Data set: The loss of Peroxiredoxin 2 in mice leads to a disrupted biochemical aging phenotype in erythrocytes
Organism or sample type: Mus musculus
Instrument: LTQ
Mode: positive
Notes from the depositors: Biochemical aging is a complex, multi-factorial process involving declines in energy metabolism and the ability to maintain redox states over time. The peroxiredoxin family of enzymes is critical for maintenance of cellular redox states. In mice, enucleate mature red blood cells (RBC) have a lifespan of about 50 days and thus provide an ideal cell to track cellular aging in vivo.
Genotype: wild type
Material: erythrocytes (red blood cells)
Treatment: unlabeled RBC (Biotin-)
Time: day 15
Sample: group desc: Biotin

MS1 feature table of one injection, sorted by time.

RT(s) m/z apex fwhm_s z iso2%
324 240.2 2.6e4 8 - -
324 485.3 2.2e4 5 - -
324 792.4 1.7e4 3 - -
325 393.3 3.2e4 16 - -
325 843.4 2.7e4 4 - -
325 494.3 2.7e4 4 - -
325 754.3 2.4e4 3 - -
325 495.3 2.2e4 4 - -
325 740.0 2.1e4 6 - -
325 575.5 2.1e4 6 - -
325 853.2 2.1e4 3 - -
325 779.7 1.9e4 10 - -
325 845.7 1.9e4 4 - -
325 615.1 1.7e4 4 - -
325 541.4 1.4e4 5 - -
325 515.4 1.3e4 2 - -
325 534.2 4.3e4 3 - -
325 316.2 4.2e4 13 - -
325 533.4 2.7e4 9 - -
325 850.4 2.5e4 3 - -
325 539.5 2.5e4 3 - -
325 734.2 2.2e4 2 - -
325 493.4 2.2e4 6 - -
325 509.7 2.1e4 2 - -
325 829.0 1.6e4 2 - -
325 604.2 1.2e4 4 - -
325 568.3 5.3e4 3 1 -
325 488.2 3.7e4 4 - -
325 570.3 3.1e4 3 1 -
325 374.3 2.6e4 9 - -
325 904.2 2.4e4 4 - -
325 825.2 2.4e4 6 - -
325 481.3 2.0e4 4 - -
325 366.1 2.0e4 2 - -
325 582.2 2.0e4 7 - -
325 820.3 1.7e4 3 - -
325 847.3 1.3e4 2 - -
325 597.0 9.3e3 2 - -
326 469.4 5.6e4 6 - -
326 285.3 5.2e4 2 - -
326 778.5 3.0e4 15 - -
326 536.2 1.9e4 4 - -
326 761.3 1.5e4 6 - -
326 697.1 1.0e4 2 - -
326 249.5 9.3e3 2 - -
326 475.4 5.9e4 2 - -
326 795.5 3.4e4 8 - -
327 543.5 6.4e4 3 - -
327 460.4 5.7e4 3 - -
327 263.3 4.2e4 2 - -
327 363.0 4.2e4 2 - -
327 451.1 3.4e4 9 - -
327 567.7 3.1e4 4 - -
327 452.2 2.8e4 7 - -
327 647.0 2.2e4 2 - -
327 870.5 2.1e4 4 - -
327 623.3 1.8e4 4 - -
327 743.5 1.5e4 5 - -
327 750.2 1.1e4 3 - -
327 554.2 3.7e4 3 - -
327 522.4 3.4e4 3 - -
327 218.2 1.9e4 17 - -
327 540.4 1.9e4 5 - -
327 860.4 1.7e4 3 - -
327 901.6 1.7e4 6 - -
327 862.6 1.7e4 4 - -
327 131.2 1.1e4 10 - -
327 637.3 6.3e4 4 - -
327 766.4 5.0e4 3 1 -
327 854.4 4.4e4 2 - -
327 486.2 3.9e4 2 - -
327 727.3 3.3e4 3 - -
327 822.5 3.2e4 9 - -
327 725.2 3.0e4 3 - -
327 500.3 2.9e4 5 - -
327 535.3 2.4e4 6 - -
327 710.9 2.3e4 4 - -
327 801.6 2.3e4 4 - -
327 800.4 2.3e4 6 - -
327 628.3 2.2e4 9 - -
327 899.4 2.1e4 3 - -
327 735.4 1.7e4 2 - -
327 660.4 1.3e4 5 - -
328 550.3 6.2e4 4 - -
328 478.2 5.8e4 6 - -
328 595.5 5.2e4 2 - -
328 752.4 5.2e4 8 - -
328 551.5 5.1e4 3 - -
328 379.3 5.0e4 3 - -
328 319.2 4.5e4 2 - -
328 283.2 4.3e4 8 - -
328 404.2 3.8e4 2 - -
328 771.6 3.6e4 2 - -
328 553.4 2.9e4 2 - -
328 578.6 2.5e4 3 - -
328 757.6 2.1e4 3 - -
328 191.2 1.3e4 2 - -
328 639.4 4.2e4 3 - -
328 409.3 4.1e4 6 - -
328 823.6 3.0e4 9 - -
328 485.3 2.0e4 2 - -
328 773.7 1.4e4 8 - -
328 532.3 1.3e4 3 - -
328 326.2 4.6e4 4 - -
328 744.5 2.8e4 8 - -
328 741.3 2.7e4 9 - -
328 228.2 2.2e4 20 - -
328 133.1 2.1e4 21 - -
328 516.1 2.1e4 4 - -
328 406.5 2.1e4 4 - -
328 513.1 1.8e4 6 - -
328 713.9 1.7e4 6 - -
328 821.4 1.6e4 4 - -
328 250.2 1.5e4 3 - -
328 882.5 1.5e4 3 - -
328 709.4 1.5e4 5 - -
328 601.4 1.3e4 6 - -
328 731.4 1.1e4 3 - -
328 252.2 1.1e4 2 - -
329 375.3 5.9e4 3 - -
329 629.1 5.8e4 2 1 -
329 475.3 5.3e4 2 - -
329 809.8 3.3e4 1 - -
329 738.4 2.6e4 5 - -
329 510.5 2.2e4 7 - -
329 163.2 2.1e4 5 - -
329 517.3 2.0e4 4 - -
329 714.3 1.6e4 4 - -
329 810.8 4.0e4 2 - -
329 310.2 3.7e4 3 - -
329 622.3 3.2e4 9 - -
329 268.2 3.1e4 9 - -
329 483.5 3.0e4 2 - -
329 777.7 2.6e4 4 - -
329 737.5 2.6e4 6 - -
329 491.7 2.5e4 6 - -
329 646.4 2.0e4 3 - -
329 615.5 1.6e4 5 - -
329 192.2 1.5e4 6 - -
329 583.2 1.3e4 4 - -
330 505.3 6.2e4 2 - -
330 852.5 4.2e4 2 - -
330 747.5 4.1e4 6 - -
330 824.5 3.1e4 3 - -
330 562.2 1.7e4 4 - -
330 730.5 1.3e4 2 - -
330 888.6 1.1e4 3 - -
330 118.3 1.1e4 5 - -
330 642.4 1.1e4 4 - -
330 885.5 1.0e4 3 - -
330 320.1 5.9e4 4 - -
330 851.0 4.6e4 3 1 -
330 321.2 4.1e4 6 - -
330 790.3 4.0e4 7 1 -
330 763.6 2.3e4 2 1 -
330 672.6 2.1e4 9 - -
330 761.3 2.1e4 4 - -
330 350.3 2.0e4 10 - -
330 739.4 1.7e4 5 - -
330 760.4 1.4e4 5 - -
330 607.4 2.9e4 2 1 -
330 289.2 2.3e4 2 - -
330 776.6 2.3e4 4 - -
330 621.3 1.7e4 4 - -
331 560.3 4.9e4 2 - -
331 344.3 4.9e4 4 - -
331 516.3 3.2e4 4 - -
331 825.5 2.4e4 8 - -
331 598.2 1.9e4 3 - -
331 611.5 1.9e4 6 - -
331 605.4 1.8e4 3 - -
331 765.1 1.7e4 3 - -
331 759.3 1.5e4 4 - -
331 678.7 1.4e4 3 - -
331 449.5 4.2e4 5 - -
331 432.4 3.5e4 7 - -
331 842.6 3.2e4 4 1 -
331 604.5 2.4e4 3 - -
331 683.2 1.8e4 8 - -
331 710.8 1.4e4 6 - -
331 750.6 1.1e4 3 - -
332 166.1 3.7e4 29 - -
332 864.6 2.3e4 7 - -
332 580.3 1.8e4 3 - -
332 857.6 1.5e4 4 - -
332 634.2 2.7e4 3 - -
332 342.3 2.6e4 6 - -
332 568.4 2.0e4 5 - -
332 627.4 1.9e4 4 - -
332 623.3 1.8e4 8 - -
332 575.6 1.7e4 6 - -
332 557.2 1.7e4 2 - -
332 232.1 1.7e4 6 - -
332 696.4 1.5e4 3 - -
332 688.7 1.3e4 4 - -
333 665.4 6.0e4 6 - -
333 335.2 5.0e4 3 - -
333 434.3 4.6e4 10 - -
333 679.3 4.4e4 2 - -
333 331.3 4.4e4 2 - -
